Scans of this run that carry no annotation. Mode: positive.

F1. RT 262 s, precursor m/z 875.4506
229.1500 : 4%
244.1272 : 100%
245.1301 : 11%
300.1903 : 11%
301.1953 : 4%
357.2088 : 11%
463.2541 : 13%
464.2556 : 5%
485.2418 : 3%
656.3239 : 17%
657.3300 : 5%
707.3800 : 10%
708.3633 : 4%
875.4553 : 7%

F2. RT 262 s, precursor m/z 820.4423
169.0757 : 3%
169.1329 : 3%
217.1280 : 3%
229.1537 : 7%
230.1105 : 4%
244.1284 : 100%
245.1287 : 9%
357.2188 : 4%
360.1908 : 5%
365.2184 : 4%
376.2151 : 4%
414.2091 : 3%
583.3146 : 3%
620.3477 : 13%
656.3243 : 12%

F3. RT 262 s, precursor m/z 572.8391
115.0875 : 8%
136.0734 : 5%
147.0739 : 11%
173.1278 : 22%
183.1519 : 6%
201.1256 : 12%
202.1313 : 5%
215.1389 : 6%
229.1547 : 100%
230.1593 : 14%
244.1293 : 35%
245.1271 : 8%
282.1205 : 6%
300.1837 : 12%
332.1811 : 5%
337.2292 : 5%
338.2193 : 5%
339.2273 : 5%
366.1974 : 5%
395.1860 : 5%
399.2122 : 6%
565.3131 : 6%

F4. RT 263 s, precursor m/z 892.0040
217.1083 : 9%
229.1555 : 60%
230.1606 : 10%
244.1281 : 36%
245.1292 : 14%
258.1123 : 20%
263.1400 : 9%
383.2287 : 26%
405.2087 : 19%
506.2589 : 13%
530.2953 : 17%
534.2551 : 73%
535.2578 : 23%
627.3417 : 11%
686.3899 : 11%
686.4132 : 12%
730.3775 : 21%
843.4588 : 19%
844.4710 : 20%
889.4736 : 70%
890.4730 : 30%
892.0046 : 100%

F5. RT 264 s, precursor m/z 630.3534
150.0559 : 6%
171.1489 : 5%
187.1084 : 8%
188.1075 : 4%
199.1411 : 6%
215.1026 : 8%
227.1018 : 10%
229.1543 : 100%
230.1611 : 9%
249.1241 : 5%
344.1563 : 3%
475.2269 : 5%
583.3213 : 7%

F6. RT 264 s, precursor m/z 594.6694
101.0721 : 10%
120.0801 : 11%
136.0727 : 18%
169.1298 : 9%
197.1262 : 8%
227.1115 : 10%
229.1523 : 100%
230.1572 : 18%
241.0808 : 10%
244.1256 : 8%
249.1540 : 27%
258.1059 : 11%
277.1558 : 20%
292.1301 : 13%
343.1601 : 23%
344.1718 : 13%
355.1611 : 8%
405.2121 : 12%
421.1723 : 14%
468.2473 : 10%
534.2515 : 12%
591.3148 : 26%

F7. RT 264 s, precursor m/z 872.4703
173.1246 : 3%
229.1497 : 4%
244.1261 : 100%
245.1298 : 13%
246.1300 : 4%
300.1902 : 12%
357.2029 : 5%
463.2513 : 13%
656.3116 : 12%
657.3214 : 4%
707.3748 : 12%
864.4724 : 3%

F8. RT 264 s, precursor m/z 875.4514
204.0860 : 3%
226.1116 : 3%
244.1266 : 100%
245.1299 : 18%
300.1850 : 21%
301.1920 : 5%
435.2571 : 5%
463.2579 : 12%
464.2502 : 6%
656.3350 : 18%
657.3234 : 4%
658.3137 : 3%
707.3698 : 8%
708.3730 : 5%
865.4526 : 5%
875.4584 : 7%

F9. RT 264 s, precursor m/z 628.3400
150.0553 : 4%
171.1453 : 5%
187.1062 : 13%
199.1404 : 5%
215.0975 : 8%
227.0977 : 6%
229.1517 : 100%
230.1543 : 12%
249.1218 : 6%
475.2114 : 3%
583.3218 : 4%

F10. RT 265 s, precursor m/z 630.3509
187.1052 : 11%
215.1006 : 5%
229.1521 : 100%
230.1544 : 13%

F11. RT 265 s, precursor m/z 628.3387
187.1060 : 13%
215.0994 : 6%
229.1515 : 100%
230.1542 : 11%

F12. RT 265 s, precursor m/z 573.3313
136.0699 : 6%
173.1226 : 4%
183.1466 : 4%
186.0889 : 3%
201.1200 : 13%
229.1173 : 16%
229.1528 : 100%
230.1569 : 11%
244.1270 : 22%
245.1292 : 7%
251.1485 : 5%
366.1815 : 3%
479.2546 : 8%
480.2663 : 4%
564.3472 : 4%

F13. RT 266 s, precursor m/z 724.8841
131.0755 : 10%
159.1147 : 9%
172.1230 : 7%
183.1482 : 13%
185.1306 : 7%
187.1052 : 11%
211.1393 : 27%
229.1605 : 16%
230.1075 : 11%
230.1504 : 8%
231.1690 : 9%
232.1741 : 7%
279.1323 : 100%
280.1372 : 19%
323.1663 : 8%
367.1958 : 7%
490.2977 : 10%
539.2551 : 19%
618.3297 : 8%
639.3462 : 13%
640.3566 : 22%
724.8903 : 7%

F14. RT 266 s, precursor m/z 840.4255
136.0761 : 8%
159.0918 : 19%
187.1023 : 7%
197.1221 : 8%
229.1494 : 100%
230.1578 : 11%
235.1436 : 17%
305.1254 : 8%
322.1443 : 30%
323.1489 : 12%
328.2200 : 20%
350.1433 : 89%
351.1444 : 28%
426.1992 : 9%
513.2085 : 79%
514.2130 : 27%
515.2144 : 10%
584.2802 : 14%
585.2787 : 10%
612.2765 : 41%
613.2744 : 17%
840.4257 : 7%

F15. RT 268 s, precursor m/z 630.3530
187.1055 : 12%
215.0997 : 5%
229.1516 : 100%
230.1550 : 13%

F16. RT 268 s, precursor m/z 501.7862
120.0798 : 9%
136.0737 : 36%
155.0787 : 12%
185.1613 : 39%
186.1635 : 10%
213.1544 : 36%
217.1294 : 23%
229.1517 : 100%
230.1542 : 15%
233.1263 : 7%
245.1276 : 20%
246.1253 : 10%
252.1346 : 10%
253.1350 : 6%
261.1164 : 19%
286.1673 : 15%
287.1696 : 7%
359.2065 : 7%
383.2232 : 49%
384.2163 : 17%
399.2020 : 12%
408.1919 : 8%

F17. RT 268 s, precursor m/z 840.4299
136.0749 : 9%
159.0915 : 15%
187.1056 : 11%
197.1242 : 9%
229.1519 : 100%
230.1552 : 17%
235.1420 : 8%
258.1529 : 7%
268.1711 : 8%
322.1511 : 24%
323.1650 : 8%
328.2241 : 10%
339.2298 : 8%
350.1463 : 77%
449.2187 : 8%
468.1984 : 9%
513.2112 : 93%
514.2185 : 16%
584.2840 : 20%
595.2480 : 8%
612.2767 : 37%
613.2767 : 20%

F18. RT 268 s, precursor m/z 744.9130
169.1323 : 4%
197.1307 : 5%
229.1521 : 100%
230.1523 : 12%
242.1508 : 4%
244.1297 : 5%
324.2227 : 3%
338.1272 : 7%
409.2013 : 12%
410.2007 : 4%
437.1975 : 42%
438.1995 : 8%
439.2083 : 5%
441.3068 : 9%
522.2910 : 3%
530.2836 : 5%
531.2847 : 3%
550.2784 : 18%
551.2902 : 8%
607.2954 : 5%
686.3845 : 7%
742.4635 : 4%

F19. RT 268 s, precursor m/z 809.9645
137.0573 : 4%
185.1653 : 4%
187.1096 : 4%
200.1400 : 5%
228.1327 : 6%
229.1518 : 15%
245.1050 : 4%
245.1320 : 5%
261.1632 : 3%
302.1678 : 4%
360.1889 : 100%
361.1962 : 18%
362.1965 : 4%
374.1726 : 4%
382.1843 : 4%
437.2100 : 4%
451.2010 : 4%
460.2706 : 4%
567.3226 : 3%
580.3448 : 5%
629.3198 : 4%
652.3278 : 4%

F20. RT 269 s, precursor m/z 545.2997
136.0735 : 10%
155.0808 : 7%
173.1263 : 71%
174.1277 : 6%
201.1219 : 100%
202.1246 : 8%
217.1275 : 9%
229.1535 : 94%
230.1564 : 19%
235.1428 : 10%
245.1258 : 20%
255.1665 : 8%
261.1178 : 7%
263.1349 : 7%
286.1753 : 24%
300.1908 : 58%
301.1945 : 10%
383.2287 : 95%
384.2315 : 22%
399.2021 : 16%
463.2551 : 12%
530.2955 : 8%

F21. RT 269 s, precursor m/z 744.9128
169.1303 : 10%
229.1534 : 100%
230.1524 : 10%
310.2092 : 4%
338.1335 : 9%
409.2134 : 20%
410.2077 : 4%
437.2003 : 52%
438.2046 : 12%
530.2985 : 8%
550.2833 : 31%
551.2855 : 7%
552.3013 : 4%
607.3065 : 12%
608.3273 : 5%
624.8742 : 3%
625.3740 : 4%
686.3969 : 7%
687.4045 : 6%

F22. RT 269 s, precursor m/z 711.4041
159.1121 : 6%
199.1072 : 5%
227.1012 : 23%
229.1507 : 13%
231.1645 : 7%
247.1287 : 6%
296.1978 : 5%
298.1707 : 10%
326.1720 : 5%
344.1789 : 100%
345.1823 : 11%
392.1996 : 9%
397.2390 : 11%
398.2409 : 6%
455.2596 : 5%
496.3112 : 15%
497.3102 : 7%
539.2457 : 5%
543.3101 : 5%
583.3192 : 13%
584.3251 : 6%
640.3581 : 14%

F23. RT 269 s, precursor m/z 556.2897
120.0783 : 9%
136.0675 : 8%
173.1264 : 69%
174.1242 : 6%
201.1205 : 100%
202.1259 : 15%
229.1546 : 25%
235.1442 : 12%
263.1308 : 9%
286.1764 : 6%
300.1898 : 40%
301.1944 : 8%
302.2020 : 6%
314.1770 : 6%
360.1915 : 5%
383.2271 : 39%
384.2308 : 22%
384.6985 : 6%
385.2469 : 6%
386.2410 : 6%
463.2579 : 10%
464.2493 : 5%

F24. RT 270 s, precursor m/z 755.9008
169.1360 : 8%
173.1253 : 7%
197.1292 : 6%
229.1534 : 100%
230.1601 : 9%
286.1891 : 6%
338.1301 : 8%
339.1458 : 10%
360.1884 : 9%
366.1937 : 6%
367.2208 : 7%
371.2049 : 8%
409.2081 : 11%
437.1958 : 32%
438.1984 : 6%
439.2083 : 10%
550.2762 : 25%
551.2780 : 9%
607.3221 : 6%
686.4243 : 7%
687.3846 : 6%
755.9073 : 24%

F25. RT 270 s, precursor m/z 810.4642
170.1377 : 4%
192.0636 : 4%
229.1489 : 11%
244.1230 : 10%
247.1245 : 4%
259.1020 : 5%
263.1311 : 15%
313.1577 : 4%
342.1738 : 6%
342.2286 : 7%
360.1912 : 100%
361.1902 : 33%
395.2569 : 4%
397.1900 : 4%
441.2875 : 5%
459.2644 : 19%
460.2705 : 4%
467.1826 : 4%
509.2329 : 5%
621.3346 : 4%
626.3129 : 4%
774.3852 : 6%

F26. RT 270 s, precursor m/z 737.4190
97.0629 : 4%
185.1140 : 3%
187.1432 : 5%
197.1221 : 3%
215.1372 : 15%
229.1513 : 100%
230.1497 : 14%
231.1484 : 4%
245.1063 : 12%
279.1236 : 5%
302.1557 : 3%
312.1586 : 8%
330.1636 : 6%
342.2361 : 5%
383.2232 : 4%
401.2354 : 5%
407.2110 : 4%
415.1997 : 4%
434.2060 : 4%
731.2152 : 3%

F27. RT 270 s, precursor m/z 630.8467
187.1046 : 18%
215.0988 : 9%
229.1508 : 100%
230.1538 : 11%

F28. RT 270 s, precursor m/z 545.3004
155.0773 : 15%
173.1252 : 72%
174.1308 : 7%
201.1203 : 84%
202.1225 : 12%
217.1300 : 13%
229.1514 : 100%
230.1542 : 17%
235.1417 : 10%
245.1267 : 14%
255.1671 : 4%
261.1170 : 5%
286.1720 : 20%
300.1883 : 56%
301.1908 : 6%
365.2132 : 4%
383.2248 : 77%
384.2296 : 18%
399.1994 : 13%
408.1848 : 6%
463.2473 : 8%
530.2912 : 8%

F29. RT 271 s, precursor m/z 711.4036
159.1127 : 7%
187.1073 : 9%
199.1035 : 10%
211.1456 : 7%
227.1027 : 19%
229.1548 : 9%
231.1701 : 9%
242.1511 : 7%
295.1404 : 12%
318.2006 : 15%
344.1802 : 100%
345.1840 : 19%
392.1909 : 19%
397.2445 : 9%
472.2528 : 10%
496.3166 : 27%
508.3155 : 17%
583.3080 : 14%
584.3304 : 10%
639.3375 : 14%
640.3671 : 35%
641.3847 : 8%

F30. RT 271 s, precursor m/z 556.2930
136.0758 : 10%
137.0614 : 7%
173.1262 : 100%
174.1326 : 17%
200.1313 : 6%
201.1209 : 80%
202.1227 : 17%
213.1583 : 7%
229.1499 : 6%
235.1501 : 24%
263.1442 : 8%
300.1895 : 24%
301.1905 : 14%
309.1255 : 5%
329.1577 : 6%
337.2430 : 6%
345.6536 : 6%
383.2308 : 16%
392.1795 : 6%
399.2019 : 8%
405.2148 : 8%
455.1391 : 6%

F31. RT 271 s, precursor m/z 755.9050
136.0704 : 9%
169.1343 : 7%
197.1261 : 9%
229.1532 : 100%
230.1541 : 19%
263.1315 : 7%
302.1439 : 7%
338.1317 : 9%
344.1541 : 6%
360.1932 : 20%
371.1911 : 7%
409.2007 : 13%
437.1963 : 38%
438.2032 : 9%
522.2897 : 9%
530.2911 : 6%
550.2748 : 17%
551.2881 : 7%
607.3016 : 16%
608.3012 : 5%
686.4013 : 10%
755.9001 : 18%

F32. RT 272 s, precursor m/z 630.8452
187.1067 : 23%
215.1021 : 10%
229.1535 : 100%
230.1561 : 13%

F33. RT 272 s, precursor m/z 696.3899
148.0540 : 3%
197.1248 : 3%
200.1395 : 19%
209.0903 : 3%
228.1321 : 15%
229.1457 : 3%
245.1121 : 100%
246.1131 : 11%
268.1494 : 3%
295.1472 : 3%
308.1903 : 5%
314.1808 : 3%
342.1719 : 5%
373.1655 : 3%
455.2632 : 6%
555.3413 : 4%
583.3276 : 21%
584.3293 : 3%
624.3636 : 3%
638.3442 : 4%

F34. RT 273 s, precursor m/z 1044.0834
245.1113 : 100%
246.1126 : 11%
373.1652 : 10%
486.2515 : 3%
583.3188 : 7%
827.4249 : 34%
828.4236 : 19%
829.4211 : 7%
926.4911 : 4%

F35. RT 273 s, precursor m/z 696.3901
200.1373 : 28%
228.1319 : 21%
245.1106 : 100%
246.1143 : 14%
342.1797 : 8%
343.1849 : 3%
455.2575 : 6%
472.2860 : 5%
583.3206 : 22%
584.3192 : 8%
682.3794 : 4%

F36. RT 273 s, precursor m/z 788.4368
183.1457 : 3%
187.1420 : 21%
215.1372 : 34%
229.1522 : 100%
230.1545 : 16%
231.1585 : 5%
316.1845 : 12%
431.2131 : 7%
432.2187 : 3%
439.2981 : 4%
512.2772 : 3%
530.2797 : 8%
788.4377 : 9%

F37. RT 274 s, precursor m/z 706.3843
86.0928 : 10%
104.0533 : 21%
157.0965 : 11%
175.1056 : 40%
189.0661 : 13%
199.1030 : 7%
199.1431 : 25%
200.1378 : 100%
203.1091 : 8%
227.1017 : 8%
228.1337 : 76%
230.1529 : 7%
242.1438 : 8%
245.1105 : 96%
246.1216 : 8%
306.1465 : 46%
307.1541 : 11%
583.3244 : 19%
584.3260 : 12%
631.3038 : 28%
638.3757 : 8%
653.4139 : 12%

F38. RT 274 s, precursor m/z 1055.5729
245.1124 : 100%
246.1141 : 19%
247.1113 : 7%
322.1410 : 8%
373.1706 : 13%
473.2168 : 5%
583.3262 : 12%
640.3558 : 6%
647.2952 : 9%
648.3139 : 10%
827.4326 : 72%
828.4304 : 39%
829.4219 : 12%
904.4501 : 5%
905.4551 : 8%
926.4917 : 11%
963.1059 : 5%
1044.1266 : 7%
1044.5522 : 8%
1045.1012 : 7%
1048.8282 : 5%
1055.5808 : 15%

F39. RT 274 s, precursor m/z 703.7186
104.0527 : 9%
129.1031 : 5%
141.1041 : 6%
171.1509 : 5%
175.1077 : 11%
200.1375 : 55%
201.1362 : 9%
203.0987 : 8%
228.1335 : 25%
229.1547 : 10%
245.1108 : 100%
246.1095 : 12%
296.1914 : 6%
306.1440 : 17%
342.1755 : 7%
455.2647 : 5%
472.2924 : 5%
555.3363 : 5%
583.3219 : 26%
631.3070 : 11%
632.3107 : 8%
638.3587 : 9%

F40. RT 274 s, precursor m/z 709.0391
104.0507 : 8%
155.1161 : 8%
171.1468 : 9%
175.1079 : 23%
183.1110 : 12%
189.0799 : 5%
200.1378 : 100%
201.1422 : 12%
227.1004 : 7%
228.1364 : 29%
229.1543 : 10%
245.1097 : 18%
306.1374 : 16%
307.1505 : 7%
325.1882 : 6%
383.2131 : 5%
455.2662 : 6%
583.3234 : 18%
631.3171 : 27%
632.3143 : 7%
633.3007 : 6%
633.6805 : 6%

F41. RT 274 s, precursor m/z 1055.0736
245.1118 : 100%
246.1136 : 14%
322.1451 : 7%
373.1747 : 7%
535.3327 : 3%
583.3221 : 8%
584.3243 : 4%
647.3068 : 5%
827.4339 : 43%
828.4364 : 14%
829.4644 : 3%
865.4683 : 5%
905.4621 : 4%
926.5091 : 4%
1043.5961 : 4%
1044.5945 : 4%
1052.5557 : 5%
1055.0830 : 14%

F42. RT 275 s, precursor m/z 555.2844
120.0786 : 100%
121.0818 : 10%
199.1029 : 12%
217.1264 : 13%
219.1464 : 53%
220.1496 : 7%
223.1023 : 100%
224.1077 : 20%
227.0972 : 37%
228.0988 : 7%
245.1223 : 9%
247.1403 : 33%
316.1559 : 9%
318.1704 : 13%
319.1769 : 6%
322.1809 : 8%
326.1669 : 28%
471.2186 : 25%
472.2174 : 8%
473.2313 : 7%
543.2697 : 7%
548.2633 : 12%

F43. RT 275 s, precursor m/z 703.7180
86.0941 : 5%
169.1330 : 7%
175.1028 : 11%
187.1082 : 6%
200.1371 : 51%
201.1407 : 7%
228.1335 : 29%
229.1589 : 9%
245.1106 : 100%
246.1111 : 18%
306.1525 : 10%
308.1897 : 6%
358.2054 : 5%
428.2692 : 5%
455.2624 : 11%
555.3221 : 5%
583.3319 : 10%
584.3300 : 10%
630.8777 : 5%
631.3030 : 7%
632.3122 : 7%
638.3668 : 7%

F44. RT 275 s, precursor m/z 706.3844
104.0517 : 6%
148.0617 : 6%
155.1188 : 7%
169.1037 : 5%
175.1062 : 27%
183.1113 : 5%
199.1475 : 8%
200.1396 : 100%
215.1426 : 5%
223.1111 : 5%
228.1320 : 60%
229.1553 : 8%
245.1141 : 42%
246.1113 : 11%
306.1479 : 13%
326.1743 : 8%
455.2596 : 9%
583.2955 : 7%
583.3301 : 6%
584.3240 : 8%
631.3030 : 10%
633.3606 : 5%

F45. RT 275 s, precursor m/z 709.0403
142.1069 : 8%
157.0945 : 8%
175.1032 : 30%
183.1058 : 9%
200.1352 : 100%
201.1326 : 11%
227.1077 : 11%
228.1322 : 55%
229.1381 : 9%
244.1196 : 8%
245.1112 : 27%
306.1438 : 16%
307.1510 : 8%
326.1691 : 7%
395.2463 : 6%
405.2282 : 9%
583.3256 : 9%
584.2909 : 6%
584.3269 : 8%
631.3166 : 16%
633.3373 : 12%
634.3218 : 6%

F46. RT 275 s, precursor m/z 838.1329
200.1388 : 4%
228.1329 : 6%
245.1077 : 100%
246.1145 : 9%
314.1774 : 5%
355.1530 : 5%
356.1318 : 4%
409.2352 : 4%
475.2031 : 6%
486.2656 : 5%
555.2889 : 4%
583.3255 : 14%
584.3206 : 9%
624.3585 : 10%
625.3607 : 4%
636.3481 : 6%
638.3293 : 9%
653.3511 : 17%
654.3611 : 16%
685.8546 : 3%
827.4484 : 6%
828.4244 : 9%

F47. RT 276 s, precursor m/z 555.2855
120.0781 : 100%
121.0800 : 8%
169.0925 : 5%
199.1057 : 9%
217.1326 : 11%
219.1457 : 41%
220.1473 : 5%
223.1045 : 74%
224.1089 : 9%
227.0993 : 28%
228.1019 : 6%
245.1254 : 12%
247.1404 : 21%
298.1701 : 6%
316.1601 : 8%
318.1754 : 7%
326.1646 : 19%
415.2279 : 5%
471.2210 : 11%
473.2336 : 8%
542.2582 : 6%
548.2672 : 7%

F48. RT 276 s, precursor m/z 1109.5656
227.0973 : 8%
229.1648 : 7%
322.1813 : 7%
326.1678 : 10%
471.2280 : 19%
473.2322 : 12%
491.2090 : 7%
534.3022 : 6%
548.2646 : 65%
549.2595 : 18%
562.2996 : 15%
570.2944 : 7%
788.4073 : 10%
792.3888 : 75%
793.3959 : 26%
863.4247 : 14%
864.4227 : 11%
887.4587 : 22%
888.4711 : 14%
1034.5244 : 6%
1035.5278 : 9%
1109.5579 : 100%

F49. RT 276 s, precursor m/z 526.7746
120.0792 : 91%
169.0984 : 15%
187.1404 : 22%
199.1062 : 38%
217.1303 : 42%
218.1333 : 15%
227.1021 : 51%
228.1050 : 17%
229.1180 : 59%
229.1527 : 16%
245.1248 : 31%
246.1301 : 16%
267.1465 : 48%
268.1491 : 24%
295.1382 : 55%
296.1449 : 23%
316.1620 : 18%
344.1779 : 100%
394.1882 : 14%
394.2112 : 20%
395.2137 : 21%
465.2408 : 24%

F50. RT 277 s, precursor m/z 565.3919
120.0810 : 15%
138.0558 : 2%
163.0938 : 2%
169.0940 : 2%
175.1162 : 4%
208.1129 : 2%
217.1299 : 4%
219.1491 : 13%
223.1098 : 3%
227.1010 : 4%
241.0847 : 2%
245.1214 : 7%
247.1411 : 3%
266.1373 : 3%
270.1337 : 2%
318.1798 : 3%
322.1750 : 2%
359.2294 : 3%
428.2849 : 3%
538.2486 : 3%
548.3768 : 3%
565.3951 : 100%

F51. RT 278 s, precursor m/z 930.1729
215.1367 : 100%
216.1420 : 11%
217.1392 : 7%
244.1243 : 7%
277.1391 : 6%
300.1881 : 8%
309.0892 : 5%
340.1683 : 6%
398.1940 : 6%
410.2576 : 7%
601.3286 : 17%
638.3395 : 11%
698.4152 : 6%
701.3823 : 6%
707.3882 : 16%
709.3936 : 6%
762.4105 : 8%
804.3174 : 6%
847.9689 : 8%
852.4564 : 20%
852.4926 : 18%
904.9214 : 7%

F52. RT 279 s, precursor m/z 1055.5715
245.1107 : 100%
246.1171 : 8%
259.1203 : 8%
260.1120 : 6%
273.0099 : 6%
373.1729 : 7%
455.2558 : 7%
486.2798 : 7%
583.3180 : 6%
588.3026 : 7%
647.3069 : 12%
648.3153 : 10%
827.4523 : 14%
828.4347 : 13%
850.4142 : 6%
917.3836 : 6%
969.5118 : 8%
986.4459 : 6%
1026.5302 : 5%
1052.5447 : 21%
1053.5497 : 31%
1055.5742 : 12%

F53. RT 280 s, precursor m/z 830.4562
175.1069 : 47%
200.1370 : 67%
228.1351 : 52%
245.1171 : 11%
308.1964 : 15%
322.1414 : 100%
323.1497 : 12%
326.1687 : 16%
421.2147 : 13%
473.2067 : 28%
516.8019 : 15%
517.3204 : 11%
528.7672 : 12%
580.8387 : 13%
583.3282 : 34%
584.3292 : 20%
615.3075 : 15%
615.8085 : 12%
630.3840 : 21%
647.3082 : 50%
648.3138 : 17%
775.3557 : 11%

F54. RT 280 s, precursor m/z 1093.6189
204.0813 : 6%
227.0972 : 10%
229.1447 : 9%
344.1788 : 100%
345.1753 : 25%
346.1803 : 7%
472.2292 : 35%
473.2491 : 11%
586.3087 : 5%
725.4407 : 6%
765.4445 : 7%
809.4369 : 5%
865.4787 : 7%
926.4897 : 57%
927.5055 : 31%
985.1504 : 5%
1025.5762 : 6%
1026.5258 : 6%
1052.4441 : 5%
1081.8477 : 5%
1089.4769 : 7%
1093.6134 : 14%

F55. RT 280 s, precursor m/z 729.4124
183.1092 : 6%
199.1055 : 12%
200.1391 : 40%
211.1459 : 8%
212.1010 : 5%
227.1039 : 18%
228.1322 : 36%
229.1209 : 15%
242.1474 : 7%
327.1702 : 8%
330.9767 : 6%
342.1794 : 16%
344.1789 : 100%
345.1772 : 18%
405.1944 : 10%
455.2700 : 16%
456.2805 : 7%
472.2819 : 6%
555.3292 : 6%
583.3250 : 32%
584.3242 : 16%
638.3417 : 6%

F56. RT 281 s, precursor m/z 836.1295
101.0654 : 8%
175.1096 : 11%
200.1367 : 72%
227.0940 : 11%
228.1350 : 38%
229.1394 : 13%
245.1108 : 100%
318.1930 : 13%
322.1371 : 13%
324.1399 : 11%
397.2544 : 9%
455.2559 : 8%
580.8365 : 14%
583.3208 : 39%
584.3415 : 9%
617.8338 : 10%
626.3268 : 9%
626.7988 : 9%
647.3127 : 29%
648.3066 : 11%
654.3518 : 14%
682.3982 : 10%

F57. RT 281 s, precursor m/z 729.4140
118.0829 : 11%
169.1320 : 7%
197.1277 : 5%
200.1372 : 56%
201.1432 : 9%
227.1003 : 26%
228.1315 : 32%
229.1327 : 11%
229.1586 : 6%
325.1874 : 6%
326.1670 : 6%
342.1828 : 8%
344.1786 : 100%
345.1822 : 29%
346.1898 : 9%
455.2598 : 11%
472.2878 : 12%
537.2919 : 5%
583.3193 : 31%
584.3327 : 14%
638.3427 : 8%
653.3528 : 6%

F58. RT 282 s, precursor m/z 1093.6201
157.1315 : 3%
228.1027 : 4%
229.1524 : 3%
344.1782 : 100%
345.1821 : 24%
346.1718 : 4%
472.2325 : 20%
473.2380 : 6%
535.3158 : 11%
575.2243 : 3%
583.3285 : 5%
865.4852 : 7%
866.4706 : 4%
926.4987 : 54%
927.4955 : 21%
928.4969 : 7%
929.5161 : 4%
982.8410 : 3%
1006.6335 : 4%
1025.5514 : 5%
1026.5712 : 3%
1078.6078 : 3%

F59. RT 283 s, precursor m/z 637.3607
127.0477 : 6%
171.1007 : 4%
187.1045 : 14%
197.0881 : 7%
214.1360 : 3%
215.0941 : 4%
216.1038 : 5%
229.1536 : 10%
243.1700 : 100%
244.1717 : 15%
263.1204 : 3%
283.1946 : 5%
307.1558 : 4%
337.1105 : 5%
379.1638 : 6%
390.2472 : 3%
395.2494 : 4%
409.0498 : 4%
433.2907 : 5%
461.2921 : 5%
474.0564 : 4%
525.2603 : 4%

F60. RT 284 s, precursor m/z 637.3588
99.0515 : 4%
110.0728 : 6%
118.0840 : 7%
185.0921 : 6%
187.1038 : 20%
200.1402 : 12%
229.1396 : 6%
229.1617 : 5%
235.0908 : 5%
243.1704 : 100%
244.1727 : 15%
276.1409 : 5%
306.1650 : 5%
337.1082 : 6%
337.1314 : 5%
351.1483 : 6%
361.1638 : 5%
365.1983 : 5%
367.1824 : 4%
447.2904 : 7%
536.1354 : 5%
608.3243 : 7%

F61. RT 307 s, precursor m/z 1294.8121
424.3007 : 9%
425.2981 : 6%
429.2579 : 7%
487.2146 : 4%
830.5684 : 10%
831.5803 : 7%
835.5237 : 100%
836.5308 : 58%
837.5347 : 17%
888.5295 : 15%
889.5217 : 10%
890.5303 : 6%
893.4839 : 4%

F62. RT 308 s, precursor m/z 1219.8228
353.2427 : 23%
354.2467 : 6%
371.2529 : 11%
389.2642 : 57%
390.2674 : 15%
407.2744 : 9%
795.5338 : 9%
796.5380 : 5%
813.5443 : 100%
814.5484 : 54%
815.5527 : 14%

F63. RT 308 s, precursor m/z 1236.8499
353.2458 : 6%
389.2660 : 13%
390.2701 : 3%
407.2780 : 5%
424.3035 : 100%
425.3069 : 25%
426.3112 : 4%
429.2578 : 3%
813.5488 : 24%
814.5525 : 13%
815.5519 : 3%
830.5754 : 20%
831.5817 : 11%
835.5334 : 8%

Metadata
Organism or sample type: Mus musculus
Instrument: maXis
Preparation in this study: Fecal cultures exposed to bile acid conjugates, extracted, and analysed by LC-MS/MS on a Bruker maXis qTOF.
Run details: dose: 50 uM; treatment: Phe-conjugated bile acid; method: LC-MS maXis; material: fecal culture
Data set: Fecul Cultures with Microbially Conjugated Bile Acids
